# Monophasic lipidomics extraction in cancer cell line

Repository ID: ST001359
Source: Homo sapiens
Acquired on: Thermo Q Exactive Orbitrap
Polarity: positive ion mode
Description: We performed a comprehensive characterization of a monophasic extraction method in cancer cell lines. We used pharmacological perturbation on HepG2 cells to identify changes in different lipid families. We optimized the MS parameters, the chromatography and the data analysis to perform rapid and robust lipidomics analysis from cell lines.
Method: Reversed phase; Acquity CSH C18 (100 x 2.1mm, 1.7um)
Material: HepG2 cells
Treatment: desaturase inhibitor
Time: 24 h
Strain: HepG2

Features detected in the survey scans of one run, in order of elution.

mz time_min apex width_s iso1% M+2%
881.586 7.13 5.8e5 6 - -
898.420 7.13 4.0e5 8 42 -
906.600 7.13 3.2e5 7 61 -
772.547 7.13 2.9e5 5 - -
727.574 7.13 2.6e5 11 49 -
772.452 7.13 2.6e5 7 67 -
834.464 7.13 2.6e5 5 - -
705.588 7.13 2.4e5 4 - -
822.527 7.15 1.4e6 6 49 17
726.505 7.15 1.3e6 5 - -
914.575 7.15 1.3e6 5 57 -
722.497 7.15 9.2e5 6 42 -
812.481 7.15 7.6e5 5 47 -
750.563 7.15 7.0e5 5 54 -
587.503 7.15 7.0e5 5 48 -
847.531 7.15 5.2e5 5 45 -
876.439 7.15 3.6e5 7 50 -
846.464 7.15 2.4e5 5 49 -
848.482 7.15 2.3e5 8 35 -
832.510 7.17 1.7e6 7 52 -
764.544 7.17 7.6e5 4 41 25
854.492 7.17 5.1e5 8 46 -
769.500 7.17 4.2e5 8 51 -
919.531 7.17 3.4e5 5 70 -
637.519 7.17 3.1e5 4 - -
897.538 7.17 2.4e5 8 - -
850.249 7.18 1.5e6 5 74 63
1040.671 7.18 5.7e5 5 59 -
1062.653 7.18 3.3e5 4 60 -
974.452 7.18 2.0e5 9 - -
802.534 7.19 3.0e6 5 53 -
662.475 7.19 1.9e6 6 39 12
900.511 7.19 1.0e6 5 51 18
922.495 7.19 4.0e5 5 - -
893.616 7.19 3.4e5 3 47 -
824.591 7.19 3.4e5 3 - -
779.984 7.19 3.0e5 3 - -
867.655 7.19 2.8e5 4 - -
838.605 7.19 2.0e5 4 - -
762.564 7.20 5.8e5 4 39 -
702.553 7.20 4.7e5 4 - -
688.526 7.20 4.1e5 6 50 -
730.626 7.20 4.0e5 5 - -
730.030 7.20 2.2e5 4 - -
1112.435 7.20 2.0e5 4 - -
818.568 7.21 4.9e6 8 53 15
788.521 7.21 4.8e6 6 50 14
715.575 7.21 2.8e6 6 49 11
836.541 7.21 2.2e6 7 44 13
840.574 7.21 2.1e6 5 48 18
664.528 7.21 1.7e6 6 36 11
731.063 7.21 2.5e5 5 - -
880.446 7.22 4.5e5 5 55 -
385.273 7.22 2.6e5 4 - -
740.545 7.22 2.6e5 4 - -
824.549 7.22 2.4e5 2 - -
650.474 7.22 2.4e5 6 - -
890.574 7.23 3.2e6 6 58 18
845.531 7.23 7.3e5 5 57 -
910.654 7.23 4.7e5 4 53 -
341.305 7.23 2.8e5 6 - -
745.501 7.23 2.4e5 5 64 -
776.459 7.23 2.1e5 5 57 -
723.519 7.23 1.9e5 3 - -
895.529 7.24 1.3e6 5 48 -
613.519 7.24 1.1e6 5 43 12
873.546 7.24 6.1e5 5 58 17
748.512 7.24 5.6e5 7 40 -
835.592 7.24 3.7e5 7 - -
741.551 7.24 3.3e5 5 - -
496.807 7.24 2.7e5 3 - -
917.510 7.24 2.6e5 4 56 -
782.495 7.25 2.1e6 7 49 -
804.474 7.25 6.5e5 6 55 -
763.516 7.25 3.1e5 4 - -
924.435 7.26 2.6e5 6 51 -
902.456 7.26 2.0e5 7 43 -
764.519 7.27 1.0e6 5 - -
838.495 7.27 9.3e5 5 - -
496.472 7.27 6.6e5 4 30 -
478.461 7.27 5.2e5 4 36 -
583.578 7.27 3.4e5 4 - -
828.550 7.29 7.5e5 8 52 -
719.489 7.29 3.5e5 5 - -
860.476 7.29 3.3e5 14 50 -
883.529 7.30 3.8e6 9 52 -
1197.747 7.30 3.7e6 4 50 9
748.548 7.30 2.4e6 4 39 -
861.548 7.30 2.1e6 10 - -
907.530 7.30 1.2e6 8 52 -
876.513 7.30 8.9e5 8 50 -
710.474 7.30 7.5e5 7 40 -
844.582 7.30 7.0e5 6 58 15
760.564 7.30 5.7e5 5 - -
757.499 7.30 4.7e5 6 - -
776.584 7.30 4.6e5 4 43 -
881.583 7.30 4.1e5 11 - -
603.525 7.30 3.9e5 5 - -
863.555 7.30 3.5e5 5 - -
1003.486 7.30 3.2e5 8 55 -
